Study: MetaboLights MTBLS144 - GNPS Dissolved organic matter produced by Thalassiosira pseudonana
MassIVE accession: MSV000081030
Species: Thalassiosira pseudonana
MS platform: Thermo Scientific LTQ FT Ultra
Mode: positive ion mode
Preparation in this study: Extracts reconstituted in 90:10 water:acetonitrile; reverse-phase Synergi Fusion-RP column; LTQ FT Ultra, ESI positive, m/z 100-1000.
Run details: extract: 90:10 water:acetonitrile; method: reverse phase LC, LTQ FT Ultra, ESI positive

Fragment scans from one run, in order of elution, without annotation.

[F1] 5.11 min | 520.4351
474.8032 100
413.2177 96
414.3407 62
478.3457 47
482.7585 37
281.2044 31
479.0290 26
451.0479 19
451.7977 16
385.9746 16
278.0093 13
473.7072 13
282.2405 12
370.3087 12
436.4066 11
479.7906 11
332.8349 11
156.9806 9

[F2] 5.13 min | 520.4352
474.9694 100
413.9639 76
473.9343 60
413.1259 59
478.4273 31
448.7510 29
377.0183 28
496.5348 25
447.2089 15
405.4182 14
473.2055 10
444.9792 10
409.1926 9
475.9323 9
233.2015 9
502.2057 8
431.9415 7
375.7918 7

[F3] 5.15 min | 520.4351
413.0798 100
478.9333 59
474.7829 43
414.4271 29
392.7869 19
479.7196 18
476.7623 17
477.8406 17
446.9481 14
281.1254 14
482.5869 13
473.8782 11
235.0949 10
392.0052 9
471.7594 7
458.7884 7
448.4073 6
156.9604 6

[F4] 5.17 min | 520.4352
413.2554 100
414.1335 48
478.4625 34
476.3993 25
501.8164 17
447.8427 12
374.9231 12
483.8049 11
449.2484 10
491.1478 10
456.4258 9
474.6655 9
459.7393 9
496.0819 8
407.0781 7
490.4904 7
461.6603 7
458.6516 6

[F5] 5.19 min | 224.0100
182.9195 100
181.9620 13
148.9993 11
177.9408 7
177.1624 5
184.0023 5

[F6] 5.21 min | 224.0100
182.8820 100
149.0151 16
181.9732 11
177.0077 8
183.8882 8
177.9384 5
195.0391 4

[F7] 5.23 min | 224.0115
182.8819 100
181.9527 18
149.0391 13
183.9016 5
177.9727 5

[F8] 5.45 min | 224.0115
182.9092 100
181.9609 14
149.0511 10
178.0065 5
181.0243 4

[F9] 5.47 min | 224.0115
182.9101 100
181.9487 19
149.0985 10
177.8647 6
176.9471 6
180.8695 5
163.0223 5

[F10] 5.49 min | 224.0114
182.9696 100
181.9108 15
149.1268 11
167.1680 6
177.9342 5
177.0063 5
195.1909 5

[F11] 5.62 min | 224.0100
182.8694 100
182.0196 13
149.0670 12
177.9118 7
183.8447 7
167.0777 5

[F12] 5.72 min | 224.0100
182.8936 100
177.9689 13
149.0553 13
181.9663 8

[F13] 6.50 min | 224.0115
182.9156 100
148.9641 13
181.9479 11
177.9969 6
183.9823 5

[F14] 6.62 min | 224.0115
182.9471 100
181.9613 18
149.0540 12
181.0600 5

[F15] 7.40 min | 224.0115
182.8680 100
181.9883 20
183.8815 6

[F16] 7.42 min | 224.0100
182.9254 100
181.9664 13
181.0279 6
149.1696 5

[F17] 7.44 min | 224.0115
182.9258 100
128.1016 18
181.9599 17
149.0677 5
177.9591 4

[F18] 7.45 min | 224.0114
182.9522 100
128.1448 28
181.9278 19
181.0935 5
149.0796 5
193.1831 4

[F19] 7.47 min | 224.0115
182.9458 100
181.9270 21
149.1156 9
177.9732 8

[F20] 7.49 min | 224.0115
182.9570 100
181.9394 21
128.1256 16
149.1203 6
178.0236 5
181.0022 5
177.0447 4

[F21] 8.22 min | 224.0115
182.8953 100
181.9431 19
181.0038 11
149.1472 6

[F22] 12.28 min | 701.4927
683.4047 100
657.4247 50
665.4310 46
666.4728 23
591.4072 21
592.4649 19
658.4883 19
639.5397 18
457.2887 15
684.4644 14
574.5453 14
655.3687 13
475.3948 11
640.4979 11
656.5726 9
558.3642 9
617.3392 8
501.3788 7

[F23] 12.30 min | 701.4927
683.4304 100
657.3470 44
665.4476 44
591.3535 19
574.3136 18
457.2812 16
666.6021 14
475.3288 14
658.4706 13
684.4050 12
655.5549 10
639.4937 9
640.4067 8
493.3602 7
617.3495 7
656.5596 7
532.3690 7
659.5942 7

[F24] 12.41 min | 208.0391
166.9042 100
160.9644 76
166.0260 63
127.1578 30
133.1099 18
151.0793 12
89.0898 10
163.0826 7
162.1452 6
167.8874 5
145.1224 5

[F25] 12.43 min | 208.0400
166.9447 100
160.9641 56
166.0106 49
127.1001 27
151.0556 15
132.9865 10
130.9790 7
162.1475 6
145.1043 6
162.9837 5

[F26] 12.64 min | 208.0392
166.8794 100
160.9865 48
166.0151 41
127.1413 24
151.0920 11

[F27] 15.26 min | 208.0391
166.9264 100
165.9598 57
161.0232 34
127.0552 21
150.8650 8
163.0969 5

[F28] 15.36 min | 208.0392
166.9213 100
165.9624 72
160.9648 39
127.1383 24
162.0372 6
162.9889 5

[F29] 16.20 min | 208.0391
166.9072 100
165.9940 56
161.0503 34
127.1291 15
180.2289 7
165.0964 5

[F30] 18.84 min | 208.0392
166.8812 100
165.9833 66
160.9839 29
127.1588 9
164.8281 5

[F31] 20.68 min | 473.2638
427.0380 100
442.1044 70
431.8010 48
442.9474 20
432.3522 19
383.2610 19
345.8304 18
428.4864 17
408.2433 16
432.8981 16
250.8495 15
324.9967 14
399.3958 14
434.5054 13
431.1996 12
288.9298 12
410.2513 11
327.0307 11

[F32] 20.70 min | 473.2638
404.8849 100
432.0137 86
431.1405 47
393.2501 47
334.0456 40
437.4670 34
339.8314 33
413.9039 33
458.0942 33
175.1773 32
427.1477 30
426.0818 26
399.0793 26
399.8026 23
409.3138 20
364.3623 20
308.0947 19
371.1484 19

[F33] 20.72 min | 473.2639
413.1317 100
367.3556 76
427.1131 66
415.0371 61
436.2158 50
304.0862 46
337.0935 45
384.1581 44
405.0011 39
317.2088 38
353.0502 37
406.1974 37
360.1689 32
427.9172 31
308.2398 26
430.1197 26
218.9224 24
150.8764 22

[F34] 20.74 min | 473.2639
431.3022 100
428.3045 56
437.0944 46
358.8479 43
383.9980 42
411.6634 41
323.8812 32
431.9805 32
405.1286 32
432.9480 31
413.3231 31
295.1866 30
174.0735 29
349.2534 29
329.3389 27
427.1505 26
414.0516 24
436.5221 21

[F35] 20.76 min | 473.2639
432.1047 100
427.1093 58
412.7689 37
436.6574 31
392.4481 29
415.1881 27
442.3932 23
338.1561 21
404.6826 21
429.6909 20
445.0105 18
241.1854 17
266.2695 15
316.0740 14
328.2437 13
373.3079 13
408.1200 13
434.4070 12

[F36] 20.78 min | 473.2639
383.3798 100
432.0655 89
426.9905 88
430.3256 66
431.3701 58
413.4950 55
415.0395 43
405.0365 37
339.1470 30
436.6585 29
354.6942 25
148.9971 25
399.1541 18
363.3380 17
396.6961 17
266.9525 16
392.2806 16
414.2896 14

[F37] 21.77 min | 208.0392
166.9266 100
165.9558 56
127.1705 18
160.9327 13

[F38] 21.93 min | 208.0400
166.8853 100
165.9819 83
160.9880 20

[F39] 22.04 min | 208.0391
166.8913 100
165.9773 91
127.0844 22
161.0243 17
163.0887 5

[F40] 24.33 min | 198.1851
198.1865 100
156.9979 18
155.8782 7
83.1058 7
141.1223 6
97.0935 5
100.1198 4
95.1221 3
121.1409 2
151.1750 2
111.1385 1
154.9362 1
169.1870 1
88.0777 1
140.1194 1
151.9473 1
137.1178 1
125.1459 1

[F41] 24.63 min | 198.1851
156.9612 100
155.9764 69
97.1089 43
155.1214 31
141.1237 24
81.0932 24
107.0984 24
79.0413 21
128.1069 18
121.1395 17
169.9139 15
109.1032 15
157.9292 13
138.1463 13
169.1676 12
163.1974 11
171.1436 11
161.1306 10

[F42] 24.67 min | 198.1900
157.0094 100
156.0535 58
121.0500 26
93.1077 22
100.0742 16
79.1116 16
138.1496 13
135.0917 12
111.0633 11
161.0563 11
163.1762 10
155.1525 10
151.0847 10
125.0802 9
86.0450 9
169.1358 9
142.1510 8
169.9425 7

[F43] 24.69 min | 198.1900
156.9061 100
156.0326 46
83.1093 30
107.1022 25
137.0111 11
137.9361 10
163.0914 9
165.1006 6
95.9865 6
110.0823 6
161.1388 6
158.0897 4

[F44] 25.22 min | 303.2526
229.1447 100
95.1055 95
261.8313 63
109.0896 58
123.1218 49
211.1493 44
97.1220 18
257.1188 18
236.0023 12
231.0671 10
262.9357 9
163.1463 8
280.1304 7
256.1880 7
117.1562 7
193.0641 6
158.9152 6
173.1419 5

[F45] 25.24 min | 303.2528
261.7461 100
229.1320 82
95.0961 58
123.1493 54
211.1074 35
137.0990 26
262.9974 15
259.2130 13
235.7933 13
260.8556 11
257.2337 8
232.2475 7
243.9381 7
219.9713 6
151.0368 6
131.1465 6
159.0482 5
212.2129 4

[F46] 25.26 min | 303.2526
261.8127 100
95.0941 84
229.2026 62
211.1057 49
123.1442 33
257.2059 28
260.8728 26
103.0354 23
97.0917 19
263.0167 19
137.1693 12
273.2001 11
256.1501 11
191.2236 9
232.9463 8
235.9501 7
259.1869 7
131.1657 7

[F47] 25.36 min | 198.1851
157.0472 100
97.0016 49
83.1152 41
156.0547 41
121.1212 32
123.0346 19
167.0060 12
127.0443 12
158.0751 12
114.1228 12
141.0021 11
155.1262 8
153.0974 8
162.9820 7
96.1063 6
125.0459 6
116.1431 5
139.1337 4

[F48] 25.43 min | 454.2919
412.8922 100
392.4322 43
407.8373 41
384.9672 33
408.9351 32
305.0758 31
407.1919 26
387.1342 22
411.0732 21
209.1251 20
337.2113 19
394.8472 18
406.6711 17
318.9505 17
226.2707 17
386.2188 15
417.1677 15
317.2413 15

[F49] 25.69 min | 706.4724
291.2256 100
660.9324 78
327.0721 77
453.4101 48
579.3532 39
637.0991 35
580.4011 33
455.1272 27
660.0179 27
292.2000 25
668.6878 23
658.5683 22
663.6001 20
637.7308 19
599.4780 19
642.0936 17
639.0015 17
247.0640 16

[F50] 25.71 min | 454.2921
387.0555 100
384.9388 93
413.9973 44
411.1556 42
407.1600 41
412.7766 40
396.3162 39
408.6656 39
397.2033 36
413.2922 33
386.2059 32
241.0203 30
339.1255 29
394.1675 25
368.3492 23
381.1649 22
336.2091 21
303.0267 20

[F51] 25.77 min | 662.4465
291.2755 100
617.2636 75
491.2422 41
594.8545 32
459.0239 31
335.0503 29
614.8798 29
273.1979 19
616.2237 18
246.8589 15
447.3666 15
620.6822 15
615.6557 14
598.9944 14
317.2173 12
530.3954 12
527.0713 12
217.0918 12

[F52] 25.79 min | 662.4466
617.1862 100
291.2489 56
594.8284 35
458.8882 28
608.6244 26
615.0198 25
292.1613 24
616.0779 24
573.1586 21
299.3173 21
526.9881 19
491.0258 18
208.9620 16
335.1246 16
623.5294 15
247.1946 14
492.2978 14
289.0645 12

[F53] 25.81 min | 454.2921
385.1056 100
408.0966 85
396.0416 65
226.2646 63
407.1887 55
408.8722 48
419.0607 41
367.1245 38
368.8751 38
413.1409 38
232.2571 37
421.2052 33
349.1553 31
339.1139 29
384.3246 29
325.0824 28
385.9196 25
285.1093 24

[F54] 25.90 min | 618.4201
573.1506 100
291.1681 96
335.0385 38
447.1861 37
247.2328 26
292.2633 21
480.9158 18
265.2414 17
550.8513 17
482.9113 17
481.6846 14
574.0806 14
317.0555 11
209.2002 11
548.9329 11
448.2866 10
467.0392 9
253.0227 9

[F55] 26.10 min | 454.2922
385.2000 100
386.1278 77
343.1444 69
386.8967 63
419.1455 62
409.0441 60
337.1793 52
316.8632 49
412.0109 47
406.8118 45
310.7832 42
384.6778 40
252.7968 38
274.0311 38
368.4367 37
417.2608 33
273.2110 32
411.1661 32

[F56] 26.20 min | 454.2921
385.1023 100
186.2050 35
408.1112 24
419.0812 23
387.2792 20
409.0954 20
395.3166 18
386.0013 16
411.0236 16
397.1408 13
336.9864 12
305.1230 12
327.0456 11
369.0465 10
388.9830 9
274.2397 9
227.0072 9
317.1472 8

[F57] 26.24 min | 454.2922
385.0853 100
387.0197 65
209.0633 58
408.7751 37
407.9053 24
386.1112 23
395.1956 23
396.3102 21
186.2207 17
226.2641 17
412.0893 17
409.4306 16
308.0341 16
411.1024 16
317.0510 14
384.3212 14
412.8460 13
390.2864 12

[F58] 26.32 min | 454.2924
385.0690 100
408.1723 66
209.0948 42
408.9303 31
396.2070 23
186.1498 23
281.0291 19
336.3616 18
412.1571 17
385.9630 17
394.9967 16
356.2475 15
413.1553 15
296.9708 12
281.9961 11
407.0576 10
411.1960 10
318.8657 10

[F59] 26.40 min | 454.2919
385.3705 100
409.2120 28
336.2173 26
395.1656 26
396.0618 23
386.2013 23
384.7998 22
387.4193 20
316.7919 19
413.3344 18
411.1019 17
381.7477 15
226.0957 14
281.0451 12
339.3079 11
227.0693 10
210.0680 10
386.8056 9

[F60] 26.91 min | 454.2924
386.0675 100
385.0461 84
336.2908 83
395.2997 70
209.2439 66
386.9468 45
412.1341 32
397.0118 27
411.1388 24
187.2400 18
417.3879 17
281.2259 16
408.7332 15
413.0423 13
317.0332 13
326.8138 13
369.0447 11
408.0625 11
